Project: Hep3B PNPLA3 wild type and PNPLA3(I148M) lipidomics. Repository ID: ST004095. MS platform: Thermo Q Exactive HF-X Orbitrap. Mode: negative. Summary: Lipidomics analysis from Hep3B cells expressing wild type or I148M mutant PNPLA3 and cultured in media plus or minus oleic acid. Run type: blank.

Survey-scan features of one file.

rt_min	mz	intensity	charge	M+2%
10.11	257.1033	1.3e4	-	-
10.11	260.0359	1.2e4	-	-
10.11	781.5297	1.2e4	-	-
10.11	482.4663	1.2e4	-	-
10.11	761.6045	1.2e4	-	-
10.11	738.8528	7.7e3	-	-
10.11	640.8422	6.8e3	-	-
10.13	799.0849	1.4e4	-	-
10.13	716.6163	1.1e4	-	-
10.13	396.8910	1.1e4	-	-
10.13	231.0874	1.0e4	-	-
10.13	295.2279	8.1e3	-	-
10.14	640.9119	1.2e4	-	-
10.14	506.9818	1.1e4	-	-
10.14	482.9448	1.0e4	-	-
10.14	400.9093	9.2e3	-	-
10.16	271.2280	1.9e4	-	-
10.16	242.9058	1.2e4	-	-
10.16	412.3883	1.2e4	-	-
10.17	556.8813	2.0e4	-	-
10.17	634.8941	1.6e4	-	-
10.17	717.6112	1.2e4	-	-
10.17	383.1900	1.1e4	-	-
10.17	488.9631	1.1e4	-	-
10.17	803.0781	9.7e3	-	-
10.19	227.1286	1.1e4	-	-
10.21	269.8611	1.3e4	-	-
10.21	692.8568	1.3e4	-	-
10.21	271.1918	1.1e4	-	-
10.21	248.8886	1.0e4	-	-
10.21	530.8673	9.8e3	-	-
10.22	488.8933	1.4e4	-	-
10.22	373.0502	1.3e4	-	-
10.22	833.0457	1.1e4	-	-
10.22	313.1651	9.7e3	-	-
10.22	298.1565	8.6e3	-	-
10.24	367.9067	1.3e4	-	-
10.24	556.9508	1.0e4	-	-
10.25	618.8506	1.3e4	-	-
10.25	842.5801	8.6e3	-	-
10.27	619.4671	1.6e4	-	-
10.27	215.0046	9.9e3	-	-
10.27	328.9033	9.3e3	-	-
10.28	540.9068	1.9e4	-	-
10.28	371.1532	1.5e4	-	-
10.28	203.9361	1.3e4	-	-
10.28	441.3953	1.0e4	-	-
10.30	233.1545	1.8e4	-	-
10.30	835.0435	1.6e4	-	-
10.30	1347.1386	1.6e4	-	-
10.33	812.5857	1.7e4	-	-
10.34	214.3067	3.7e4	-	-
10.34	534.8888	1.5e4	-	-
10.34	323.1224	1.2e4	-	-
10.36	692.8567	1.6e4	-	-
10.36	213.0765	1.1e4	-	-
10.37	266.8621	1.2e4	-	-
10.39	229.9369	2.4e4	-	-
10.39	230.9859	1.9e4	-	-
10.39	274.0881	1.5e4	-	-
10.40	227.0923	2.9e4	-	-
10.42	239.0922	2.3e4	-	-
10.42	608.8946	2.3e4	-	-
10.42	602.8768	2.0e4	-	-
10.42	215.0921	1.9e4	-	-
10.42	250.9646	1.7e4	-	-
10.43	242.1761	2.7e4	-	-
10.43	624.8687	2.1e4	-	-
10.43	257.1760	1.9e4	-	-
10.45	502.0263	1.7e4	-	-
10.48	228.9939	2.8e4	-	-
10.48	235.9316	2.5e4	-	-
10.49	280.9830	2.8e4	-	-
10.49	227.9816	2.3e4	-	-
10.49	619.4665	2.0e4	-	-
10.51	348.9542	3.1e4	-	-
10.51	572.9243	2.8e4	-	-
10.51	845.5458	2.4e4	-	-
10.51	236.1052	2.0e4	-	-
10.52	383.3533	3.8e4	-	-
10.52	274.9770	3.5e4	-	-
10.52	730.6571	3.2e4	-	-
10.54	229.1443	3.2e4	-	-
10.54	203.9407	2.7e4	-	-
10.54	811.5222	2.0e4	-	-
10.56	844.6428	2.8e4	-	-
10.56	556.8810	2.4e4	-	-
10.57	302.8301	2.9e4	-	-
10.58	455.4108	3.7e4	-	-
10.58	750.6256	3.3e4	-	-
10.58	723.5912	2.5e4	-	-
10.58	844.5479	2.2e4	-	-
10.60	213.9105	3.4e4	-	-
10.60	329.2334	2.6e4	-	-
10.60	235.9316	2.6e4	-	-
10.60	812.5848	2.5e4	-	-
10.60	215.1286	2.5e4	-	-
10.62	236.1051	2.0e4	-	-
10.62	212.8815	1.9e4	-	-
10.63	842.6022	3.7e4	-	-
10.63	401.0827	2.7e4	-	-
10.63	722.6222	2.6e4	-	-
10.63	846.5396	2.6e4	-	-
10.63	815.6487	2.5e4	-	-
10.63	454.4348	2.5e4	-	-
10.63	367.9063	2.0e4	-	-
10.66	728.6041	2.8e4	-	-
10.66	468.4504	2.7e4	-	-
10.66	534.8884	2.0e4	-	-
10.68	670.8650	2.6e4	-	-
10.68	728.6439	2.4e4	-	-
10.68	576.8631	2.2e4	-	-
10.68	624.8690	2.0e4	-	-
10.68	203.9360	1.9e4	-	-
10.68	299.2592	1.8e4	-	-
10.69	486.0027	2.3e4	-	-
10.71	430.9310	3.7e4	-	-
10.71	210.8837	2.1e4	-	-
10.71	650.8686	1.9e4	-	-
10.73	498.9193	3.6e4	-	-
10.73	798.5632	2.8e4	-	-
10.73	269.2124	2.5e4	-	-
10.73	228.8991	2.5e4	-	-
10.74	482.4659	1.5e4	-	-
10.77	440.8888	2.5e4	-	-
10.77	472.9188	2.2e4	-	-
10.77	233.1545	2.1e4	-	-
10.77	683.6097	1.9e4	-	-
10.77	221.1545	1.7e4	-	-
10.80	426.4036	2.7e4	-	-
10.82	383.3534	1.8e4	-	-
10.82	233.9899	1.6e4	-	-
10.83	486.0035	3.0e4	-	-
10.85	534.8887	1.7e4	-	-
10.87	340.2034	1.8e4	-	-
10.87	227.1285	1.1e4	-	-
10.88	210.8838	2.4e4	-	-
10.88	283.1918	1.5e4	-	-
10.90	203.9360	1.6e4	-	-
10.90	297.2436	1.2e4	-	-
10.91	977.7671	2.2e4	-	-
10.91	250.9646	2.2e4	-	-
10.91	640.9128	1.9e4	-	-
10.91	492.9008	1.8e4	-	-
10.91	294.1796	1.7e4	-	-
10.93	540.9067	2.5e4	-	-
10.93	692.8564	1.5e4	-	-
10.93	399.1844	1.4e4	-	-
10.93	367.9067	1.4e4	-	-
10.93	691.5556	1.4e4	-	-
10.93	217.1121	1.3e4	-	-
10.94	857.5727	2.0e4	-	-
10.94	523.5098	1.7e4	-	-
10.94	656.8862	1.5e4	-	-
10.94	242.9059	1.2e4	-	-
10.96	277.1445	1.7e4	-	-
10.98	265.1480	2.3e4	-	-
10.98	825.6299	1.9e4	-	-
10.98	257.9391	1.2e4	-	-
10.99	670.8632	1.7e4	-	-
10.99	618.8518	1.6e4	-	-
11.01	676.8817	1.8e4	-	-
11.01	797.5587	1.8e4	-	-
11.01	394.8924	1.1e4	-	-
11.02	795.6325	1.6e4	-	-
11.04	296.9816	1.2e4	-	-
11.05	728.6035	1.1e4	-	-
11.08	412.3880	1.9e4	-	-
11.08	383.3533	1.6e4	-	-
11.08	243.1237	1.6e4	-	-
11.10	269.8611	1.4e4	-	-
11.10	481.3323	1.4e4	-	-
11.10	311.2229	1.2e4	-	-
11.10	530.3102	1.1e4	-	-
11.12	294.9821	1.5e4	-	-
11.12	560.8882	1.5e4	-	-
11.12	468.8971	1.5e4	-	-
11.12	297.2437	1.1e4	-	-
11.13	340.2033	1.7e4	-	-
11.13	285.9085	1.4e4	-	-
11.13	701.6153	1.3e4	-	-
11.13	229.1080	1.2e4	-	-
11.13	404.9306	1.2e4	-	-
11.13	462.8802	9.6e3	-	-
11.15	214.3223	3.3e4	-	-
11.15	333.0956	1.4e4	-	-
11.15	230.9098	1.4e4	-	-
11.15	686.8394	1.3e4	-	-
11.16	456.4141	1.4e4	-	-
11.16	488.9627	1.3e4	-	-
11.16	297.1618	1.2e4	-	-
11.16	213.1131	1.1e4	-	-
11.16	244.0010	9.7e3	-	-
11.18	286.0271	1.4e4	-	-
11.18	816.6069	1.2e4	-	-
11.18	323.1226	1.2e4	-	-
11.18	441.3952	1.0e4	-	-
11.19	373.0503	1.2e4	-	-
11.19	298.1565	1.1e4	-	-
11.19	274.8959	1.1e4	-	-
